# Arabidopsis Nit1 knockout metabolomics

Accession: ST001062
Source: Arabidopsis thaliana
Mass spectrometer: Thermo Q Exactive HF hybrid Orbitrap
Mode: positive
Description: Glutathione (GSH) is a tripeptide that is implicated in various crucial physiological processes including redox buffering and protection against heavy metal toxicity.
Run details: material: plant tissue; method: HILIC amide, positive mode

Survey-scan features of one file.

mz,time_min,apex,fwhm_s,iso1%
446.1298,8.15,9.8e5,3,-
177.0872,8.16,5.8e6,4,5
187.1080,8.16,4.1e6,3,-
306.1488,8.16,2.0e6,4,17
118.0653,8.16,2.0e6,20,-
259.0929,8.16,1.6e6,4,-
243.1091,8.16,1.5e6,3,-
162.0950,8.16,1.4e6,4,-
369.2137,8.16,1.2e6,3,12
306.0489,8.16,1.1e6,3,-
173.0924,8.17,4.9e6,3,10
175.1177,8.17,2.0e6,3,-
130.0500,8.17,3.4e6,2,-
229.1298,8.17,2.3e6,3,9
286.1418,8.17,1.7e6,4,-
204.1114,8.17,9.9e5,4,-
245.0061,8.18,1.5e6,2,-
229.0323,8.18,1.2e6,2,-
184.0720,8.19,7.2e6,3,8
219.0978,8.19,3.1e6,6,-
278.1239,8.19,2.4e6,7,14
275.0167,8.19,2.3e6,7,10
259.0428,8.19,1.7e6,9,11
277.1034,8.19,1.7e6,3,-
319.0961,8.19,1.4e6,3,7
241.0822,8.19,1.2e6,5,9
189.0396,8.19,1.0e6,3,-
286.0926,8.19,1.0e6,6,10
240.2073,8.20,9.0e5,3,-
256.2020,8.20,1.0e6,6,-
343.1981,8.20,9.2e5,6,18
88.0758,8.21,8.3e6,3,-
247.1291,8.21,2.1e6,3,13
124.0393,8.22,6.3e6,2,-
118.0864,8.22,2.8e6,12,-
510.2201,8.22,2.8e6,2,23
261.1084,8.22,1.6e6,3,-
502.2627,8.22,1.7e6,2,26
100.0758,8.23,7.5e6,2,7
314.1098,8.23,2.7e6,6,14
118.0652,8.23,2.0e6,6,-
102.0551,8.24,4.9e6,3,-
64.0190,8.26,3.7e6,5,-
214.0844,8.26,2.8e6,4,-
64.0201,8.26,2.2e6,5,-
258.2177,8.26,1.3e6,3,-
363.0901,8.26,9.4e5,3,-
73.0289,8.26,9.4e5,6,-
379.0641,8.26,9.2e5,3,-
88.0758,8.28,7.5e6,14,-
170.1654,8.28,3.5e6,3,13
388.1355,8.28,3.5e6,3,18
164.0920,8.28,2.2e6,5,-
176.1050,8.28,2.1e6,4,-
336.1703,8.28,1.6e6,3,-
370.1646,8.28,1.2e6,3,-
321.1593,8.28,1.2e6,3,-
224.1131,8.29,5.9e6,6,8
421.1935,8.29,2.8e6,2,-
125.0711,8.29,2.0e6,5,-
152.0568,8.29,1.8e6,3,-
139.0868,8.29,1.4e6,4,-
398.1299,8.29,1.1e6,3,-
251.1064,8.30,2.5e6,3,-
312.1306,8.30,2.4e6,2,-
254.1138,8.30,6.8e6,3,10
97.0285,8.30,6.7e6,1,-
176.0919,8.30,5.3e6,4,11
671.2667,8.30,1.5e6,2,31
233.1211,8.30,1.2e6,6,-
143.0816,8.30,1.1e6,3,-
517.2244,8.30,1.0e6,4,-
462.1822,8.31,2.5e6,4,24
361.0706,8.31,1.5e6,2,-
259.0816,8.32,3.0e6,4,11
256.1022,8.32,2.9e6,3,-
307.1028,8.32,2.5e6,4,-
400.1455,8.32,1.9e6,3,-
102.0551,8.32,1.9e6,2,-
99.0442,8.32,1.8e6,6,-
527.1590,8.32,1.7e6,3,23
238.0924,8.32,1.6e6,3,-
109.0286,8.32,1.3e6,4,-
543.1328,8.32,1.0e6,2,-
204.0869,8.32,9.6e5,2,-
580.2085,8.32,9.2e5,2,-
343.1239,8.32,6.9e6,4,13
163.0602,8.32,6.7e6,4,7
263.0877,8.32,6.5e6,2,9
289.0921,8.32,6.0e6,4,10
198.0974,8.32,4.3e6,4,8
69.0337,8.32,2.7e6,6,-
342.1400,8.32,2.6e6,2,12
90.0356,8.32,1.8e6,4,-
284.0979,8.32,1.4e6,4,-
274.0925,8.32,1.2e6,5,14
592.2090,8.32,1.1e6,2,16
90.0374,8.32,1.0e6,5,-
168.0657,8.32,9.9e5,4,-
265.1219,8.33,1.3e6,3,-
358.1347,8.33,1.3e6,3,-
272.1260,8.33,1.2e6,4,-
534.2038,8.33,1.1e6,3,14
515.2603,8.33,1.1e6,4,-
234.0975,8.34,3.3e6,4,-
246.1451,8.34,2.6e6,3,-
300.1290,8.34,2.0e6,3,15
340.1243,8.34,1.8e6,7,19
252.1082,8.34,1.1e6,7,-
100.0758,8.34,7.1e6,4,-
252.1444,8.34,2.2e6,3,11
85.0285,8.35,7.4e6,4,-
143.1545,8.35,3.2e6,3,9
261.1086,8.35,1.1e6,3,-
144.0657,8.36,5.4e6,3,6
148.0793,8.36,5.3e6,2,5
298.1323,8.36,4.9e6,8,-
174.0876,8.36,4.3e6,4,-
504.1928,8.36,3.0e6,3,22
90.0551,8.36,3.0e6,2,-
263.1241,8.36,2.8e6,6,14
157.0610,8.36,2.8e6,10,7
74.0965,8.36,2.6e6,2,-
98.0602,8.36,2.2e6,7,-
130.0864,8.36,1.9e6,3,-
84.0809,8.36,1.6e6,2,-
175.1190,8.36,1.5e6,4,-
487.1565,8.36,1.1e6,3,26
209.0446,8.36,1.1e6,3,-
180.0658,8.36,1.1e6,3,-
165.0871,8.36,8.9e5,3,-
97.0287,8.36,7.4e6,2,-
294.1190,8.36,3.0e6,4,11
354.0791,8.36,1.3e6,2,-
379.1037,8.36,1.1e6,3,-
279.1013,8.36,1.0e6,2,-
615.2226,8.36,9.8e5,3,46
387.1620,8.36,9.1e5,2,-
330.1398,8.36,9.0e5,10,-
388.1820,8.37,2.1e6,8,17
408.1142,8.37,1.0e6,2,-
275.1353,8.38,6.6e6,3,13
195.0688,8.38,4.5e6,3,10
231.1708,8.38,9.5e5,3,-
293.1169,8.38,6.1e6,3,-
230.0791,8.38,3.3e6,4,7
245.1135,8.38,3.0e6,3,11
347.1564,8.38,2.1e6,2,13
178.1076,8.38,1.6e6,3,-
231.1817,8.38,1.5e6,3,-
175.0715,8.38,1.1e6,3,-
390.1612,8.38,9.3e5,3,-
100.0758,8.39,7.8e6,16,-
332.1554,8.39,7.7e6,4,12
153.0759,8.39,3.8e6,4,7
315.1289,8.39,2.1e6,4,-
64.0309,8.39,1.4e6,3,-
360.1854,8.39,9.5e5,4,-
257.1266,8.39,9.4e5,3,-
117.0548,8.40,1.5e6,4,-
547.2176,8.40,9.6e5,3,-
462.1072,8.40,9.2e5,2,-
130.0504,8.40,5.6e6,3,-
370.0984,8.40,1.4e6,3,-
150.0763,8.40,1.0e6,4,-
214.0778,8.40,8.9e5,8,-
74.0965,8.41,2.8e6,5,-
730.1675,8.41,1.4e6,3,35
249.1084,8.42,6.9e6,4,-
173.0923,8.42,5.0e6,3,10
76.0394,8.42,3.8e6,3,-
128.0707,8.42,3.5e6,4,4
192.1002,8.42,2.4e6,3,-
353.0849,8.42,1.2e6,5,-
213.0847,8.42,1.1e6,4,-
62.0603,8.42,9.4e5,3,-
84.0445,8.43,4.3e6,10,-
90.0551,8.43,2.8e6,6,-
337.1109,8.43,2.2e6,5,-
229.0588,8.43,1.2e6,3,-
266.1238,8.43,9.5e5,9,-
192.0868,8.43,5.0e6,2,-
197.1731,8.43,2.2e6,52,-
118.0652,8.43,1.8e6,11,-
128.1183,8.44,6.7e6,3,-
146.1420,8.44,5.5e6,3,-
187.1079,8.44,3.2e6,3,-
114.1027,8.44,2.1e6,3,-
72.0809,8.44,2.1e6,3,-
74.0714,8.44,9.2e5,2,-
180.0691,8.45,4.6e6,3,-
185.0325,8.46,1.6e6,2,-
256.1035,8.46,9.4e5,2,-
280.0926,8.46,4.2e6,3,-
296.0663,8.46,4.1e6,3,-
402.2481,8.46,3.4e6,2,-
130.0434,8.47,3.3e6,4,-
255.8981,8.47,1.4e6,3,-
260.3516,8.47,1.2e6,3,-
184.0735,8.48,4.6e6,5,-
